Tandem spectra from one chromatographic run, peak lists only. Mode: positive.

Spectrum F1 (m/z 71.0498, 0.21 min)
[53.9397,2] [54.0346,1] [56.9655,100] [57.1698,1] [58.9615,21] [67.5105,6] [68.0122,2] [68.5084,3] [71.0495,14]

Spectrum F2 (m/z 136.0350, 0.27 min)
[53.9398,1] [56.9654,1] [60.9871,3] [78.9975,6] [80.9931,3] [91.0546,19] [97.0079,12] [99.0035,18] [104.0090,3] [108.0448,1] [111.0232,2] [113.0190,36] [118.0651,2] [119.0351,3] [122.0193,100] [136.0348,28]

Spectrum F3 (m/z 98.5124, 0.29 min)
[56.9655,100] [70.0656,2] [71.0497,1] [72.9377,3] [77.9992,4] [87.0044,24] [90.9479,2] [96.0096,3]

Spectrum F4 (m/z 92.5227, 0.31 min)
[56.9655,2] [59.9617,5] [60.9583,100] [72.0096,1] [78.9688,1] [79.0096,1] [81.0148,11] [90.0197,9]

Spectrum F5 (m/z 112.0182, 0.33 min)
[56.0501,3] [56.9655,11] [61.0402,1] [67.0546,1] [68.0080,4] [70.0656,2] [70.9424,11] [70.9584,3] [77.0132,10] [77.0173,2] [79.9968,4] [84.0447,2] [84.0813,4] [86.0183,4] [88.0046,6] [88.9528,4] [89.0023,100] [94.0654,1] [97.0097,3] [98.0075,63] [107.0127,4]

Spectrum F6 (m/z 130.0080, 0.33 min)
[56.0503,1] [60.9583,2] [60.9871,4] [68.9526,1] [70.0656,2] [74.0241,3] [78.9975,19] [84.0448,15] [84.0812,3] [88.9529,21] [97.0079,100] [102.0131,3] [106.9633,4] [120.0236,26] [124.9737,1] [125.0024,1] [130.0078,3]

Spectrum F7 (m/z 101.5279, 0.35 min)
[56.9654,100] [61.0078,1] [70.0131,17] [74.9758,1] [79.0183,56] [88.0235,19] [97.0079,3]

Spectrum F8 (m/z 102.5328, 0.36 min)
[56.9655,100] [70.0131,11] [79.0183,42] [88.0235,20] [97.0080,2]

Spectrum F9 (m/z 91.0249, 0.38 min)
[56.9655,100] [68.0081,1] [70.0132,4] [77.0135,1] [79.0184,14] [88.0237,7]

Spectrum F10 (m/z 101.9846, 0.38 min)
[56.9655,100] [61.0078,1] [70.0131,12] [79.0183,51] [88.0235,22] [97.0080,2]

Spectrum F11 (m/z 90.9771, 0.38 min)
[56.9655,100] [60.0450,1] [70.0131,5] [74.9758,1] [77.0133,2] [79.0183,17] [88.0235,7]

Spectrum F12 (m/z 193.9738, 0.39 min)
[58.0658,26] [82.9336,2] [107.0494,19] [135.0440,100] [141.9702,3] [142.9780,1] [152.9472,1] [158.9897,6] [170.9581,1] [170.9730,3] [174.9850,6] [189.0003,8]

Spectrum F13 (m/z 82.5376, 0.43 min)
[55.0550,3] [56.0502,3] [56.9655,24] [58.9614,4] [62.0244,7] [68.0122,1] [70.8995,1] [71.0296,100] [80.0348,21]

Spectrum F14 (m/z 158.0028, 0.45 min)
[56.9654,2] [60.9870,2] [75.9359,1] [78.9975,22] [84.9601,12] [86.0968,1] [97.0079,66] [102.9707,2] [106.9921,59] [111.9686,1] [112.0756,1] [112.1122,2] [120.0235,2] [125.0025,100] [130.0078,3] [148.0182,3] [158.0026,3]

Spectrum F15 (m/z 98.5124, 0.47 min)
[56.9655,100] [70.0658,2] [71.0496,2] [72.9376,4] [77.9992,4] [87.0044,33] [90.9480,2] [96.0096,3]

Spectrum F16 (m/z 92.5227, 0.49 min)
[56.9655,3] [58.9615,1] [59.9616,4] [60.9583,100] [72.0095,4] [79.0098,1] [81.0148,19] [90.0201,9]

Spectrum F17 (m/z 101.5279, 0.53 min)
[56.9654,100] [61.0078,2] [70.0131,18] [79.0183,60] [88.0234,19] [97.0079,2]

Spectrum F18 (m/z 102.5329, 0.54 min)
[56.9655,100] [70.0131,12] [79.0184,48] [88.0235,21]

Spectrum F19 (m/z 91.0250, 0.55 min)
[56.9655,100] [70.0133,4] [79.0183,14] [88.0234,6]

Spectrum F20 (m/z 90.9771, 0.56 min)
[56.9655,100] [70.0131,3] [79.0183,15] [88.0236,6]

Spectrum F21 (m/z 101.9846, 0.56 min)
[56.9655,100] [57.0705,2] [61.0077,1] [70.0131,15] [79.0183,51] [88.0235,24] [97.0077,1] [97.0287,1]

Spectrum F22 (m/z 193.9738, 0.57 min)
[56.9654,2] [58.0658,24] [59.0736,1] [82.9334,2] [107.0493,18] [124.0149,13] [135.0440,100] [141.9702,2] [152.0460,7] [164.0296,3] [170.9580,1] [170.9729,3]

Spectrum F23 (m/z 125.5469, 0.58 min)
[56.9655,11] [71.9524,2] [79.0183,1] [84.9601,100] [97.9916,3] [98.9756,29] [102.9705,10] [116.9859,18] [120.9809,2]

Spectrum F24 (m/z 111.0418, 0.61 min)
[52.9357,2] [55.0548,5] [56.9655,20] [58.0560,2] [60.0449,4] [70.9938,2] [70.9972,5] [77.0134,4] [79.0184,4] [88.0046,100] [92.9194,2] [93.0704,4] [97.0098,77] [98.9757,5] [106.0154,3] [111.0441,5]

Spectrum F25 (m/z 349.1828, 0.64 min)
[56.9653,2] [71.0250,9] [84.9601,37] [102.9705,4] [136.0143,2] [173.0124,3] [191.0225,13] [223.2670,2] [234.9054,3] [267.0109,2] [278.8943,4] [302.8884,3] [320.9017,3] [349.1827,100]

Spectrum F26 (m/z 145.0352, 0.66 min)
[56.9655,69] [60.9871,3] [62.9296,1] [78.9975,6] [80.9932,1] [84.9601,14] [97.0078,12] [98.9756,3] [98.9868,1] [99.0035,1] [102.9705,3] [104.0087,3] [116.9862,3] [116.9974,2] [121.0173,1] [121.9663,4] [122.0193,100] [134.9962,3] [135.0076,3] [140.0295,1] [145.0351,3]

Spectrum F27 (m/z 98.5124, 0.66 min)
[56.0502,1] [56.9655,100] [70.0656,4] [71.9523,3] [72.9376,5] [77.9992,6] [81.0703,1] [87.0044,37] [90.9481,3] [96.0095,4]

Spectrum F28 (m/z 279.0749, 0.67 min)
[56.9654,3] [57.0706,2] [60.9584,2] [80.9482,2] [84.9601,100] [98.9756,2] [102.9693,24] [116.9859,2] [120.9787,18] [134.9963,2] [138.9895,12] [143.9954,2] [149.0230,14] [152.9655,1] [156.1823,1] [167.0332,1] [173.0118,8] [186.9360,2] [191.0223,44] [208.9548,21] [209.0323,15] [220.9140,1] [226.9653,2] [227.0409,1] [237.9248,1] [254.9095,2] [255.9093,3] [268.9089,1] [273.9207,1]

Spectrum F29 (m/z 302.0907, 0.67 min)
[56.9655,1] [84.9601,100] [98.9755,1] [102.9705,15] [116.9857,1] [120.9811,3] [125.9867,1] [173.0117,8] [186.9353,1] [191.0225,48] [209.0333,4] [213.9228,1] [214.0384,3] [234.9072,1] [255.9321,4] [268.9132,1] [278.8963,1]

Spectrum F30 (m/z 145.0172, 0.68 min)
[56.9655,68] [60.9871,3] [62.9297,2] [78.9975,6] [84.9601,15] [97.0079,11] [98.9757,2] [98.9869,1] [102.9704,2] [104.0086,3] [116.9861,3] [116.9971,2] [120.9808,1] [121.0171,1] [121.9661,4] [122.0193,100] [134.9962,2] [135.0076,2] [140.0299,1]

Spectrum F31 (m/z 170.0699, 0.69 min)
[56.9654,13] [61.0291,8] [84.9601,17] [87.9560,1] [89.0600,3] [92.0497,2] [93.0576,3] [97.9915,1] [98.9756,100] [99.9789,3] [101.0087,1] [102.9705,3] [112.0282,3] [116.9859,81] [117.9892,3] [119.0189,6] [121.0333,2] [126.0437,4] [128.9507,3] [134.9963,46] [135.0490,2] [135.9999,1] [140.0017,7] [145.0172,1] [146.9612,1] [153.0067,3] [158.0123,10] [158.9961,2] [163.0274,2]

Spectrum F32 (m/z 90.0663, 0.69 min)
[56.9655,10] [61.0291,98] [62.0324,100] [72.0813,4] [79.0183,2]

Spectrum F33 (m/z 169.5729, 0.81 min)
[56.9654,12] [61.0291,9] [84.9601,14] [86.9561,3] [86.9643,2] [87.9561,1] [89.0601,3] [92.0498,1] [93.0575,1] [97.9916,1] [98.9756,100] [99.9790,2] [102.9705,2] [112.0282,4] [116.9859,82] [117.9891,1] [119.0190,4] [121.0336,2] [126.0438,4] [128.9506,2] [134.9964,45] [135.0490,3] [140.0017,7] [141.0139,2] [145.0168,1] [153.0068,3] [158.0123,9] [158.9965,2] [163.0276,3]

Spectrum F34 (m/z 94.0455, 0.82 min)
[62.0244,8] [71.0296,100] [80.0348,22] [82.0143,2]

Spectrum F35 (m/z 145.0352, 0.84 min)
[56.9655,58] [60.9871,4] [62.9297,1] [78.9975,5] [80.9932,1] [84.9601,15] [97.0079,12] [98.9755,1] [98.9867,2] [99.0035,1] [102.9706,3] [104.0088,3] [116.9858,2] [116.9971,2] [121.9662,3] [122.0192,100] [134.9965,1] [135.0076,2] [145.0351,3]

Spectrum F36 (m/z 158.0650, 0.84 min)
[56.9654,11] [60.0450,1] [61.0290,2] [71.9523,2] [78.9976,1] [84.9600,2] [97.0078,3] [98.9756,100] [106.9921,3] [116.9859,89] [125.0024,5] [134.9963,52] [140.0017,4] [153.0069,4]

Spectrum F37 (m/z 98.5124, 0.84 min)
[56.9655,100] [70.0657,2] [71.9522,3] [72.9376,4] [77.9992,5] [87.0044,35] [90.9480,3] [96.0096,4]

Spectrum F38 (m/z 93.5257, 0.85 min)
[56.9655,4] [62.0244,8] [71.0296,100] [80.0348,20] [82.0142,2]

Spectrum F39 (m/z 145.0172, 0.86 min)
[56.9655,54] [60.9871,3] [62.9296,1] [78.9975,6] [84.9601,15] [97.0079,13] [98.9757,2] [98.9869,1] [99.0036,1] [102.9705,3] [104.0087,4] [116.9864,2] [116.9973,2] [121.9661,3] [122.0192,100] [134.9962,2] [135.0076,3] [140.0297,1]

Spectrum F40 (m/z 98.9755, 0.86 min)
[55.9350,1] [56.0501,1] [56.9655,100] [60.0450,4] [71.0497,4] [71.9524,11] [72.9376,9] [77.9992,8] [79.0545,1] [81.0450,1] [81.0704,3] [87.0044,70] [88.0047,20] [90.9480,7] [96.0096,5] [97.0098,11] [98.9757,36]

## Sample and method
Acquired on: Q Exactive Plus
Study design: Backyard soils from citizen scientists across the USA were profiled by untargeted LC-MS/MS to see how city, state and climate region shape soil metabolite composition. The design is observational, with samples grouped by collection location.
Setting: city: Newalla
Material: backyard soil
Method: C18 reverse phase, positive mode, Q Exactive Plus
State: OK
Extract: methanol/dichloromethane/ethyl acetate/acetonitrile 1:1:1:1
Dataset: Universtiy of Oklahoma USA soils 2019
